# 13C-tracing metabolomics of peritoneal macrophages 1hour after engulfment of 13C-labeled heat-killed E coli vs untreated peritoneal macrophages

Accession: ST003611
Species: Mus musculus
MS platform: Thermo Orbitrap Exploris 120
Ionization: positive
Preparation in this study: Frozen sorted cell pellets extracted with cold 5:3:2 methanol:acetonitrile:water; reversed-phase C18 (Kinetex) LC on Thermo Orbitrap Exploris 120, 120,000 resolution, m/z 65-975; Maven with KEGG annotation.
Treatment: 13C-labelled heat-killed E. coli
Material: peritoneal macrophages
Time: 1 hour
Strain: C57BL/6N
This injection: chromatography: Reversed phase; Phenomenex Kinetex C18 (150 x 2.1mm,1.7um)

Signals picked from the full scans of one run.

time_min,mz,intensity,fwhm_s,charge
2.54,580.416,1.0e5,5,2
2.54,311.219,7.8e4,1,-
2.54,483.377,1.7e5,3,2
2.55,730.539,7.1e5,41,-
2.55,582.894,1.3e5,2,-
2.55,110.522,1.3e5,1,-
2.55,558.403,1.2e5,3,2
2.55,763.601,1.2e5,7,-
2.55,83.170,5.9e4,16,-
2.55,401.112,5.7e4,2,-
2.55,705.589,9.2e4,2,-
2.55,536.390,9.0e4,5,2
2.55,754.574,6.1e4,3,1
2.56,538.868,1.6e5,2,2
2.56,770.510,2.6e5,17,1
2.56,517.356,7.3e4,3,-
2.56,383.101,2.3e5,3,-
2.56,530.324,1.2e5,3,1
2.56,514.377,1.0e5,4,2
2.56,466.319,9.1e4,3,2
2.56,492.364,8.0e4,6,-
2.57,512.416,2.9e5,2,1
2.57,110.522,1.6e5,2,-
2.57,517.371,1.6e5,3,1
2.57,516.855,1.3e5,4,-
2.57,472.828,1.1e5,5,2
2.58,124.087,1.3e6,1,-
2.58,110.071,1.3e6,1,-
2.58,87.092,1.2e6,1,-
2.58,99.056,1.0e6,1,-
2.58,113.071,9.8e5,1,-
2.58,97.076,8.2e5,1,-
2.58,101.035,4.8e5,5,-
2.58,122.071,4.3e5,3,-
2.58,494.841,1.3e5,6,2
2.58,463.841,1.2e5,3,2
2.58,470.351,7.3e4,5,-
2.58,201.127,6.6e4,1,-
2.58,497.319,6.2e4,4,-
2.58,468.390,8.1e5,2,1
2.58,329.040,7.7e4,1,-
2.59,473.345,7.8e5,2,1
2.59,202.135,4.5e5,2,1
2.59,452.395,1.7e5,3,1
2.59,203.143,8.9e4,2,-
2.59,228.232,6.7e4,2,-
2.59,496.421,6.0e4,2,-
2.59,408.368,3.7e5,3,-
2.59,726.543,1.5e5,32,-
2.59,407.337,1.1e5,2,-
2.59,195.123,1.1e5,2,-
2.60,722.555,6.8e5,5,1
2.60,700.573,6.6e5,5,1
2.60,644.495,1.0e5,1,-
2.60,140.068,6.6e4,21,-
2.60,256.263,5.8e4,2,-
2.60,682.561,5.7e4,4,-
2.60,600.469,1.5e5,2,-
2.60,763.602,1.1e5,1,-
2.60,450.815,1.0e5,3,-
2.60,605.424,8.0e4,2,-
2.60,532.411,6.1e4,5,-
2.61,99.056,9.9e5,1,-
2.61,363.310,6.2e5,3,1
2.61,101.071,6.2e5,2,-
2.61,553.390,2.3e5,7,1
2.61,364.342,1.9e5,3,-
2.61,72.081,1.1e5,1,-
2.61,407.436,8.4e4,2,-
2.61,409.372,9.3e4,2,-
2.61,413.288,5.8e4,3,-
2.61,159.969,5.8e4,12,-
2.61,99.092,2.1e5,4,-
2.61,319.284,2.0e5,3,1
2.61,556.442,1.9e5,2,1
2.61,801.553,1.8e5,3,1
2.61,561.397,1.3e5,2,-
2.61,407.277,1.1e5,1,-
2.61,114.103,8.4e4,3,-
2.61,96.068,8.4e4,4,-
2.61,125.107,8.3e4,3,-
2.61,860.667,6.7e4,3,-
2.62,88.112,1.3e6,48,-
2.62,336.311,6.8e5,3,1
2.62,553.256,2.1e5,2,1
2.62,548.301,2.0e5,2,1
2.62,531.274,1.9e5,2,1
2.62,576.332,1.5e5,2,-
2.62,219.174,1.2e5,4,-
2.62,763.601,1.1e5,1,-
2.62,384.158,7.2e4,6,-
2.62,343.131,6.5e5,5,1
2.62,512.416,2.3e5,2,-
2.62,517.371,1.7e5,2,-
2.62,427.246,1.5e5,2,-
2.62,411.119,1.2e5,4,-
2.63,119.082,5.8e4,3,-
2.63,558.319,6.2e4,2,-
2.64,314.269,8.0e4,1,-
2.65,109.023,1.3e5,13,-
2.65,770.607,1.1e5,15,-
2.65,311.164,2.7e5,2,1
2.65,614.484,1.1e5,7,1
2.65,429.261,6.0e4,1,-
2.65,816.641,9.8e4,3,-
2.65,658.511,8.3e4,8,1
2.65,619.440,6.8e4,8,-
2.66,336.311,4.1e5,2,-
2.66,319.284,3.3e5,2,1
2.66,364.342,1.2e5,2,-
2.66,316.230,7.0e4,2,-
2.66,89.507,5.4e5,12,-
2.66,110.522,2.1e5,9,-
2.66,175.098,9.6e4,7,-
2.67,161.082,2.0e5,4,-
2.67,367.239,1.6e5,2,-
2.67,179.093,1.3e5,3,-
2.67,130.533,1.3e5,10,-
2.67,169.145,1.2e5,5,-
2.67,345.257,9.8e4,1,-
2.67,202.109,9.0e4,6,-
2.67,575.413,8.1e4,7,-
2.67,87.092,1.3e6,1,-
2.67,124.087,1.2e6,1,-
2.67,128.118,1.2e6,2,-
2.67,126.103,1.1e6,1,-
2.67,99.056,1.0e6,1,-
2.67,97.076,9.9e5,1,-
2.67,101.071,9.5e5,1,-
2.67,111.092,8.5e5,1,-
2.67,112.087,6.7e5,1,-
2.67,153.113,6.4e5,1,-
2.67,163.098,4.1e5,2,-
2.67,151.098,3.8e5,1,-
2.67,165.113,3.3e5,2,-
2.67,167.129,2.9e5,2,-
2.67,155.129,2.8e5,2,-
2.67,113.108,2.4e5,1,-
2.67,178.109,1.6e5,2,-
2.67,480.309,1.5e5,4,1
2.67,194.140,1.5e5,4,-
2.67,192.124,1.4e5,3,-
2.67,179.129,1.4e5,2,-
2.67,177.113,1.3e5,2,-
2.67,152.118,1.3e5,5,-
2.67,180.124,9.2e4,2,-
2.67,73.065,8.8e4,1,-
2.67,154.134,8.6e4,5,-
2.67,206.140,8.4e4,4,-
2.67,275.258,8.0e4,2,-
2.67,196.156,7.2e4,2,-
2.67,208.156,6.6e4,2,-
2.67,169.108,6.2e4,4,-
2.68,297.240,7.2e5,2,1
2.68,778.575,1.6e5,31,-
2.68,531.387,1.1e5,7,-
2.68,420.764,6.1e4,13,-
2.68,744.494,8.9e4,13,-
2.68,98.014,8.6e4,15,-
2.69,482.288,1.7e5,3,1
2.69,797.590,1.1e5,51,-
2.69,407.277,8.3e4,1,-
2.69,280.263,6.7e4,4,-
2.69,113.071,1.1e6,1,-
2.69,101.071,5.4e5,1,-
2.69,111.092,4.0e5,1,-
2.69,407.756,1.1e5,9,-
2.69,205.017,7.3e4,12,-
2.69,121.064,6.5e4,3,-
2.70,722.512,4.6e5,15,1
2.70,702.544,4.6e5,80,-
2.70,113.964,1.6e5,10,-
2.70,141.959,1.6e5,10,-
2.70,111.522,1.2e5,10,-
2.70,779.579,8.4e4,33,-
2.70,207.017,8.0e4,36,-
2.70,224.988,8.5e4,25,-
2.70,75.100,6.0e4,24,-
2.70,427.246,6.7e4,2,-
2.71,216.151,2.5e5,2,-
2.71,300.290,1.6e5,2,-
2.71,86.080,1.5e5,2,-
2.71,124.087,9.7e5,2,-
2.71,126.103,9.6e5,1,-
2.71,128.118,9.3e5,1,-
2.71,110.071,9.1e5,2,-
2.71,97.076,7.6e5,1,-
2.71,99.056,7.6e5,2,-
2.71,111.092,7.6e5,1,1
2.71,113.071,7.5e5,2,-
2.71,101.071,7.1e5,2,-
2.71,112.087,6.3e5,1,-
2.71,153.113,5.3e5,1,-
2.71,99.092,3.1e5,1,-
2.71,151.098,3.0e5,2,-
2.71,167.129,2.7e5,1,-
2.71,155.129,2.5e5,1,-
2.71,113.108,2.2e5,1,-
2.71,140.118,1.6e5,2,-
2.71,72.081,1.3e5,2,-
2.71,114.103,1.1e5,2,-
2.71,115.087,1.1e5,2,-
2.71,150.103,1.1e5,1,-
2.71,181.145,8.2e4,2,-
2.71,196.156,6.5e4,3,-
2.72,775.547,3.8e5,17,-
2.72,70.065,1.7e5,1,-
2.72,570.458,1.3e5,8,-
2.72,796.526,1.2e5,17,-
2.72,800.673,5.8e4,26,-
2.72,526.432,2.0e5,6,1
2.73,482.405,3.6e5,3,1
2.74,487.361,2.9e5,4,1
2.74,763.602,1.4e5,5,-
2.74,728.589,8.1e4,3,-
2.74,182.962,6.4e4,31,-
2.74,443.334,1.2e6,3,1
2.74,438.379,7.3e5,3,1
2.74,466.410,6.0e4,3,-
2.74,422.384,2.8e5,4,1
2.74,138.103,2.5e5,3,-
2.74,149.082,1.8e5,2,-
2.74,192.124,1.3e5,2,-
2.74,208.156,6.8e4,3,-
2.74,176.093,6.4e4,3,-
2.75,99.056,1.0e6,1,-
2.75,153.113,4.8e5,1,-
2.75,377.326,4.4e5,3,1
2.75,163.098,3.4e5,2,-
2.75,165.113,2.8e5,2,-
2.75,508.304,2.1e5,2,1
2.75,169.145,1.4e5,2,-
2.75,748.578,9.7e4,32,-
2.75,195.123,8.4e4,2,-
2.75,167.093,7.9e4,2,-
2.75,204.124,6.0e4,4,-
2.75,376.342,7.4e4,2,-
2.76,378.358,3.0e5,3,1
2.76,333.300,2.4e5,4,-
2.76,111.075,6.4e4,4,-
2.76,350.327,9.5e5,4,1
2.76,311.256,2.4e5,4,1
2.76,566.322,6.3e4,5,-
2.76,199.180,5.8e4,59,-
2.77,544.340,2.2e5,5,1
2.77,425.287,1.3e5,2,-
2.77,763.602,1.1e5,2,-
2.77,614.484,6.0e4,1,-
2.78,450.379,2.4e5,2,1
2.78,111.522,1.3e5,9,-
2.78,110.522,1.2e5,3,-
2.78,570.458,9.7e4,2,-
2.78,455.334,9.5e4,1,-
2.78,797.530,8.3e4,21,-
2.78,684.563,8.1e4,3,1
2.79,774.544,6.7e5,18,-
2.79,475.363,2.3e5,4,-
2.79,763.602,1.3e5,2,1
2.79,554.176,7.1e5,2,1
2.79,559.132,5.5e5,2,1
2.79,371.101,2.3e5,2,-
2.79,454.293,2.1e5,4,1
2.79,519.139,8.9e4,1,-
2.79,537.150,6.2e4,1,-
2.79,703.476,1.8e5,4,1
2.80,473.357,9.7e4,4,1
2.80,398.174,9.7e4,6,-
2.80,568.340,7.8e4,5,-
2.80,97.076,1.2e6,1,-
2.80,101.071,1.1e6,2,-
2.80,357.147,1.0e6,7,1
2.80,113.071,9.7e5,3,-
2.80,101.035,7.8e5,2,-
2.80,700.528,3.1e5,29,-
2.80,179.093,1.6e5,5,-
2.80,425.135,1.3e5,8,1
2.80,770.607,1.1e5,12,-
2.80,128.082,7.7e4,8,-
2.80,152.082,6.0e4,6,-
2.80,188.093,5.8e4,3,-
2.81,727.547,6.8e4,25,-
2.82,640.536,7.8e4,2,-
2.82,531.408,2.0e5,6,1
2.83,110.071,1.3e6,2,1
2.83,126.103,1.2e6,4,1
2.83,113.071,1.1e6,2,-
2.83,97.076,9.5e5,1,-
2.83,111.092,9.1e5,1,-
2.83,101.071,8.6e5,2,-
2.83,112.087,6.7e5,2,-
2.83,153.113,6.6e5,1,-
2.83,122.071,4.1e5,2,-
2.83,163.098,4.1e5,6,-
2.83,151.098,3.8e5,4,-
2.83,165.113,3.4e5,4,-
2.83,155.129,3.3e5,1,-
2.83,167.129,3.2e5,5,-
2.83,74.060,3.1e5,2,-
2.83,136.087,2.5e5,2,-
2.83,149.082,2.3e5,2,-
2.83,129.066,2.0e5,4,-
2.83,194.140,2.0e5,4,-
2.83,152.118,1.9e5,5,-
2.83,192.124,1.8e5,8,-
2.83,109.076,1.4e5,5,-
2.83,177.113,1.4e5,6,-
2.83,180.124,1.3e5,9,-
2.83,154.134,1.3e5,5,-
2.83,115.087,1.0e5,4,-
2.83,167.093,9.8e4,6,-
2.83,110.522,9.5e4,2,-
2.83,137.082,8.9e4,4,-
2.83,206.140,8.7e4,5,-
2.83,154.097,6.7e4,6,-
2.83,176.093,6.1e4,3,-
2.83,128.118,1.3e6,2,1
2.83,101.035,7.6e5,2,-
2.83,140.082,4.1e5,2,-
2.83,99.092,3.4e5,2,-
2.83,553.390,3.3e5,6,1
2.83,138.103,2.6e5,2,-
2.83,726.536,2.5e5,17,-
2.83,86.080,2.5e5,2,-
2.83,115.050,2.3e5,2,-
2.83,140.118,2.0e5,4,-
2.83,131.082,1.8e5,4,-
2.83,703.549,1.8e5,38,1
2.83,76.039,1.7e5,1,-
2.83,95.061,1.7e5,2,-
2.83,98.072,1.5e5,4,-
2.83,142.098,1.5e5,3,-
2.83,125.107,1.5e5,4,-
2.83,114.103,1.4e5,5,-
2.83,84.064,1.4e5,6,-
2.83,103.087,1.3e5,4,-
2.83,763.603,1.2e5,13,-
2.83,107.061,1.1e5,4,-
2.83,142.134,1.0e5,4,-
2.83,125.071,9.3e4,5,-
2.83,196.156,8.3e4,5,-
2.83,139.098,7.4e4,6,-
2.83,170.093,6.8e4,3,-
2.83,96.056,5.8e4,7,-
2.83,333.300,1.9e5,2,1
2.83,80.504,1.2e5,18,-
2.84,123.079,3.5e5,2,-
2.84,96.068,1.0e5,4,-
2.84,121.064,8.5e4,2,-
2.84,108.068,7.8e4,8,-
2.84,523.862,5.8e4,1,-
2.84,113.108,2.9e5,2,-
2.84,70.065,2.0e5,4,-
2.84,101.108,1.6e5,2,-
2.84,119.082,9.1e4,8,-
2.84,208.156,8.5e4,5,-
2.84,166.134,8.1e4,5,-
2.84,195.160,6.3e4,3,-
2.84,127.087,6.0e4,6,-
2.85,399.211,2.5e5,2,1
2.85,377.229,2.4e5,2,1
2.85,768.493,8.0e4,24,-
2.85,112.520,6.1e4,4,-
2.85,202.109,9.3e4,6,-
2.85,175.098,8.2e4,6,-
2.85,160.074,6.4e4,6,-
2.85,596.510,6.3e4,3,-
2.86,701.531,1.4e5,24,-
2.86,79.029,1.1e5,61,-
2.86,501.849,6.9e4,1,-
2.86,431.183,5.9e5,2,1
2.86,409.201,2.1e5,2,-
2.87,97.076,1.0e6,1,-
2.87,161.082,1.6e5,6,-
2.87,176.120,1.2e5,1,-
2.87,148.087,8.6e4,7,-
2.87,479.836,6.6e4,2,2
2.87,110.071,1.3e6,1,-
2.87,87.092,1.2e6,1,-
2.87,101.071,8.0e5,1,-
2.87,111.092,7.9e5,1,-
2.87,477.358,6.0e4,1,-
2.88,368.425,1.2e6,5,1
2.88,746.510,4.4e5,24,-
2.88,706.497,1.5e5,8,1
2.88,297.290,9.4e4,2,-
2.88,725.532,1.1e6,18,-
2.88,793.558,2.1e5,19,-
2.88,457.823,1.3e5,1,2
2.88,682.487,6.1e4,12,-
2.89,85.076,7.6e5,1,-
2.89,752.559,5.4e5,35,1
2.89,101.071,4.3e5,1,-
2.89,111.092,2.8e5,1,-
2.89,747.514,2.2e5,23,-
2.89,232.182,1.2e5,1,-
2.89,480.309,7.8e4,5,-
2.89,111.522,7.6e4,1,-
2.89,727.546,6.4e4,20,-
2.90,685.436,8.5e5,13,1
2.90,680.481,5.4e5,14,1
